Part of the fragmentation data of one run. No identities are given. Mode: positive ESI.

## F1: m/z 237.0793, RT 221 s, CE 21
strong (>30%): 131.0855 237.0791
medium (5-30%): 222.1400
weak (<5%): 100.0669 209.2248

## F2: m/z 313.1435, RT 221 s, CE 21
strong (>30%): 281.0513 299.0617
medium (5-30%): 83.9031 84.9567 91.0541 117.0221 140.8895 153.0970 202.1183 255.0861 267.8476 297.0451

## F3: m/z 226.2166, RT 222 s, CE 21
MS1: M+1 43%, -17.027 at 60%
strong (>30%): 226.2170
medium (5-30%): 117.9842 132.8774 140.9901 154.1593 215.0397

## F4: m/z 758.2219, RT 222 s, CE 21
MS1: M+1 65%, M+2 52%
strong (>30%): 758.2214
medium (5-30%): 149.0448 239.0948 281.0511 299.0618 355.0700 359.0279 415.0360 429.0888 503.1072
weak (<5%): 148.1493 167.0553 221.0844 225.0429 341.0190 402.8978 504.1048 632.0668

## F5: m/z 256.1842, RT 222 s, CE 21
strong (>30%): 256.1842
medium (5-30%): 194.0092
weak (<5%): 88.0757

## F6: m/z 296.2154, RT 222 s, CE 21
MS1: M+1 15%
strong (>30%): 207.1855 296.2155
medium (5-30%): 62.9860 91.8834 125.1073 125.1123 163.1717 258.2347 281.0515 285.2186

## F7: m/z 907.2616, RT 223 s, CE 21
strong (>30%): 203.0850 355.0701 907.2556
medium (5-30%): 197.7948 254.7917 293.9147 356.0694 556.1032 679.7320 685.9367 846.4485

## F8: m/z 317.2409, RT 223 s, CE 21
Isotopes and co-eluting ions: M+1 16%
strong (>30%): 102.1279 203.0855
medium (5-30%): 113.0980 145.1439 162.2064 187.9262 265.2206

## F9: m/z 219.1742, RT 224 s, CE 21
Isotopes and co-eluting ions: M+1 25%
strong (>30%): 219.1742
medium (5-30%): 50.8947 203.0854
weak (<5%): 71.0478 167.0408

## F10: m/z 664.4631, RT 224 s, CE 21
strong (>30%): 203.0854 664.4609
medium (5-30%): 77.9795 128.0335

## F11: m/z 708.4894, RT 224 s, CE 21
strong (>30%): 409.3449 417.0155 615.1154 708.4868
medium (5-30%): 88.9021 158.0656 379.4525

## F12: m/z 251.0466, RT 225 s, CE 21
strong (>30%): 203.0849 251.0465
medium (5-30%): 62.9545 65.0954 66.9308 98.9842 131.0862 180.9791 245.1116

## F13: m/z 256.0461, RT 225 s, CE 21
strong (>30%): 194.0097 256.0460
medium (5-30%): 88.0756

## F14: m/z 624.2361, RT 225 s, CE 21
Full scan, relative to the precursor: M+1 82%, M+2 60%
strong (>30%): 203.0853 624.2343
medium (5-30%): 90.9892 94.9746 149.0449 217.8125 221.0847

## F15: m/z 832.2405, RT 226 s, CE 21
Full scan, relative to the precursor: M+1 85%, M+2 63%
strong (>30%): 355.0703 832.2399
medium (5-30%): 221.0854 281.0522 299.0628 309.7061 332.2291 349.7624 359.0269 415.0369 429.0884 436.4118 500.2413

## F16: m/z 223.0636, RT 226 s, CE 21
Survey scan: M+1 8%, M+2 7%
strong (>30%): 223.0637
medium (5-30%): 203.0854 207.0319
weak (<5%): 68.9312 141.9842 149.0235 177.1262

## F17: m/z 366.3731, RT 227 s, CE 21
strong (>30%): 366.3738
medium (5-30%): 73.9214 125.9423 256.9713

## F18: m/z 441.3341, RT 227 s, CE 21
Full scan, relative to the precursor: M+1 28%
strong (>30%): 441.3341
medium (5-30%): 77.8909 81.0816 96.9899 361.6613 365.9613 412.4478

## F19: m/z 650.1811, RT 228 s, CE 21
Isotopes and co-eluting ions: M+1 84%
strong (>30%): 118.0266 244.9095 251.9005 266.2056 407.8811 452.9821 639.5257

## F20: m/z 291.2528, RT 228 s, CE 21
strong (>30%): 203.0858 291.2514
medium (5-30%): 55.0230 89.0598 137.8920 151.0971 192.1169 235.8091 270.1358 288.0674

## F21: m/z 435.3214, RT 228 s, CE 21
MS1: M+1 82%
strong (>30%): 112.8717 226.8525 246.7862 390.1238

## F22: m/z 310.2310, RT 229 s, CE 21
strong (>30%): 207.1860 310.2315
medium (5-30%): 72.0094 96.9302 124.1459 148.9889 220.0948

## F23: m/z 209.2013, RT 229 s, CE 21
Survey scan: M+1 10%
strong (>30%): 209.2009
weak (<5%): 95.1160 98.9085

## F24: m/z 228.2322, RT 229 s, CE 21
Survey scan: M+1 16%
strong (>30%): 228.2322
medium (5-30%): 95.0707 168.1750

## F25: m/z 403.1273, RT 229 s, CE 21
strong (>30%): 276.9872 403.1271
medium (5-30%): 54.0188 63.9436 195.7797 219.2580 234.0531

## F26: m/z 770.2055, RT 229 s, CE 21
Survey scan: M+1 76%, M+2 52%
strong (>30%): 105.9919 147.8404 252.1944 337.6622 414.3969 447.8500 457.1607 460.4475 500.9954 614.6340

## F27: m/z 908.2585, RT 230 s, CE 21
strong (>30%): 425.7217 786.6670 908.2597
medium (5-30%): 137.1199 161.0775 445.5289 618.8641

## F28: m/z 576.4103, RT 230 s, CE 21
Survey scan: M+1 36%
strong (>30%): 576.4122
medium (5-30%): 133.0863 133.0960 137.0184 177.7808 213.2017 548.2526

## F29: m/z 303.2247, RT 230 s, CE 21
strong (>30%): 102.1276 202.0775
medium (5-30%): 63.9438 102.1112 122.9815 138.9163 203.0837

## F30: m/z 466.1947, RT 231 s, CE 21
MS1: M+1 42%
strong (>30%): 202.0774
medium (5-30%): 51.9058 63.9384 66.6163 69.5106 103.2941 137.7348 168.3404 268.6667

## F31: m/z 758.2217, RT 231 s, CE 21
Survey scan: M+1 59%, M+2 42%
strong (>30%): 299.0615 758.2214
medium (5-30%): 149.0450 221.0841 239.0948 281.0500 355.0702 359.0287 415.0356 429.0876 503.1074
weak (<5%): 122.9440 167.0556 195.2003 225.0426 299.0819 341.0172 518.9108 538.1509 615.4420 648.5253 726.4117

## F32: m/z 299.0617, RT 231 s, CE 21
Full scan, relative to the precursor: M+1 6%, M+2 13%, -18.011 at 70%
strong (>30%): 202.0778 281.0510 299.0620
medium (5-30%): 79.8895 102.9922 172.1314 198.9558 203.0850 236.1719 236.8947 283.0474

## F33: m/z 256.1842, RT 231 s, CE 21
strong (>30%): 256.1843
medium (5-30%): 194.0090 202.0780

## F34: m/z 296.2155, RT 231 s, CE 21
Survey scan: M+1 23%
strong (>30%): 202.0777 207.1861 296.2158
medium (5-30%): 108.1467 125.1075 203.0844 275.9865 281.0517

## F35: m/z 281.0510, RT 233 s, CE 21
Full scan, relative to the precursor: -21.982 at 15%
strong (>30%): 203.0854 281.0505
medium (5-30%): 58.9678 116.9686 140.9658

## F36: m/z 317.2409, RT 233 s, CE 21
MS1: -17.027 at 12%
strong (>30%): 63.0590 76.0969 79.8718 97.9787 102.1278 109.1209 166.0961 178.8179 252.8009 299.1628

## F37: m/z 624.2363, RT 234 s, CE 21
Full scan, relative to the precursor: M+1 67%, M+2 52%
strong (>30%): 97.8926 225.0426 239.0947 295.1027 581.2367 607.2101 624.2357
medium (5-30%): 67.0730 69.0124

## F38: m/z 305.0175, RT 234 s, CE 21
strong (>30%): 93.9826 206.1531 291.0017 305.0179
medium (5-30%): 192.2285

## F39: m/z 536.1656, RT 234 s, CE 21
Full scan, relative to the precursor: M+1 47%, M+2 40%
strong (>30%): 281.0513 299.0610 536.1647
medium (5-30%): 197.8756 244.2436 342.8422 496.1947 503.0997

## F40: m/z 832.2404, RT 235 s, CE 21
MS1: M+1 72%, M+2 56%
strong (>30%): 355.0699 832.2399
medium (5-30%): 186.9586 221.0850 225.0427 281.0508 299.0615 405.8216 503.1070 514.9650 524.8917 656.5316 767.3212 799.9276

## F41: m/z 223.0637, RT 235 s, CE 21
strong (>30%): 223.0637
medium (5-30%): 149.0235 207.0323
weak (<5%): 60.9629 103.8887 109.0975 206.2525 209.0112

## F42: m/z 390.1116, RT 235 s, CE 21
strong (>30%): 203.0852 292.0023 305.0174 306.0183 390.1133
medium (5-30%): 149.0233 211.0706 291.0013

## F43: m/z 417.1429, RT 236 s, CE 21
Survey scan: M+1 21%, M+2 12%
strong (>30%): 276.9859 291.0016 417.1430
medium (5-30%): 309.0135
weak (<5%): 102.9176 181.9272 338.8850

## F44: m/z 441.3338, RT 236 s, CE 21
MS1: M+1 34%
strong (>30%): 441.3336
medium (5-30%): 181.0308 247.2172 303.7468 326.7707 425.8820

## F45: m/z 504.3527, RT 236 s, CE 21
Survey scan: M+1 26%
strong (>30%): 102.1277
medium (5-30%): 93.0912 167.8743 276.0475 431.3278 489.5375

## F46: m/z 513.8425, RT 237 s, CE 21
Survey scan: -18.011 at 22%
strong (>30%): 117.8728 191.1530 215.2498 251.7756 413.2915 429.4569

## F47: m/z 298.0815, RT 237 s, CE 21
strong (>30%): 203.0854 282.0517 298.0838
medium (5-30%): 147.8425 179.8982

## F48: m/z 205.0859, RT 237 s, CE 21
strong (>30%): 149.0233

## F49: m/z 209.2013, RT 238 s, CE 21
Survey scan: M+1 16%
strong (>30%): 209.2011
weak (<5%): 117.8485 135.0803

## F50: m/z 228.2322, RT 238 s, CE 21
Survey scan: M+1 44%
strong (>30%): 228.2320
medium (5-30%): 128.9985 203.0855
weak (<5%): 56.9566 85.9696 95.8762

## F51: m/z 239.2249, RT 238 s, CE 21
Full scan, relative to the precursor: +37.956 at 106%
strong (>30%): 102.1276
medium (5-30%): 89.0599 184.0585

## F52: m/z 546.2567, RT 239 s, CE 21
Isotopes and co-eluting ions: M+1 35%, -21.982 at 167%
strong (>30%): 546.2562
medium (5-30%): 184.0733 485.2022
weak (<5%): 131.9750 244.7937 430.3148 511.8086

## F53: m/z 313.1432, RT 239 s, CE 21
strong (>30%): 281.0518 299.0616
medium (5-30%): 102.9560 130.0059

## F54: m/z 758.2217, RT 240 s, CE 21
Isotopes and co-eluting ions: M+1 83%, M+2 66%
strong (>30%): 299.0615 758.2217
medium (5-30%): 149.0447 167.0557 225.0427 239.0950 281.0517 341.0177 355.0699 359.0287 415.0370 429.0889 503.1052
weak (<5%): 221.0845 236.2943 255.8490 296.2480 333.3470 481.1773 648.7822

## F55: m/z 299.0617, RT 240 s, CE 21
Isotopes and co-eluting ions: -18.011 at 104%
strong (>30%): 203.0853 281.0515 283.0493 299.0615
medium (5-30%): 173.9083

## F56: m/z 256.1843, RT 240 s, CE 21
strong (>30%): 256.1842
medium (5-30%): 194.0094
weak (<5%): 88.0757

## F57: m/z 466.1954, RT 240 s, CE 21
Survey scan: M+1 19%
strong (>30%): 203.0856
medium (5-30%): 77.5128 84.8654 90.4004 91.1629 176.4110 273.3749 322.0094

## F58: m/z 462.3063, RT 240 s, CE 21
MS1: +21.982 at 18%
strong (>30%): 60.0678 60.0808 96.9503 102.0617 176.0836 208.0489

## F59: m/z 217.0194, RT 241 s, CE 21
strong (>30%): 155.0702 173.0807 203.0040 217.0193
medium (5-30%): 80.9480 111.0443 142.0687 184.9933 187.0087 210.9412

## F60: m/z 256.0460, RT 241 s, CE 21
strong (>30%): 194.0089 256.0458

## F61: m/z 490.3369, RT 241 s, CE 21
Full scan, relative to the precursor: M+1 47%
strong (>30%): 66.3880 66.5961 74.5438 86.3752 111.6759 142.3010 159.2402 211.2382 340.5579

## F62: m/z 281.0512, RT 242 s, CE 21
strong (>30%): 203.0852 281.0511
medium (5-30%): 56.0423 68.9559 90.0900 98.0806 134.8521 198.2083 212.7642

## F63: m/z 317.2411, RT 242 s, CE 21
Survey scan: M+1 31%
strong (>30%): 102.1278 203.0849
medium (5-30%): 50.0396 64.9971 259.0862 260.3199 282.9731

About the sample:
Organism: Homo sapiens; human cytomegalovirus
MS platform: Thermo Orbitrap Exploris 240
Preparation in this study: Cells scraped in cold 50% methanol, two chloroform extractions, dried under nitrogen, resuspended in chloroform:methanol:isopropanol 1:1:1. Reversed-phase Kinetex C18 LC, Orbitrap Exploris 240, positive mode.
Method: positive mode, reversed phase C18
Dose: 100 ug/mL
Time: 72 hours post infection
Treatment: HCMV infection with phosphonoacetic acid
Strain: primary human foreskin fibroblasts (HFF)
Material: cultured primary fibroblast cells
Study: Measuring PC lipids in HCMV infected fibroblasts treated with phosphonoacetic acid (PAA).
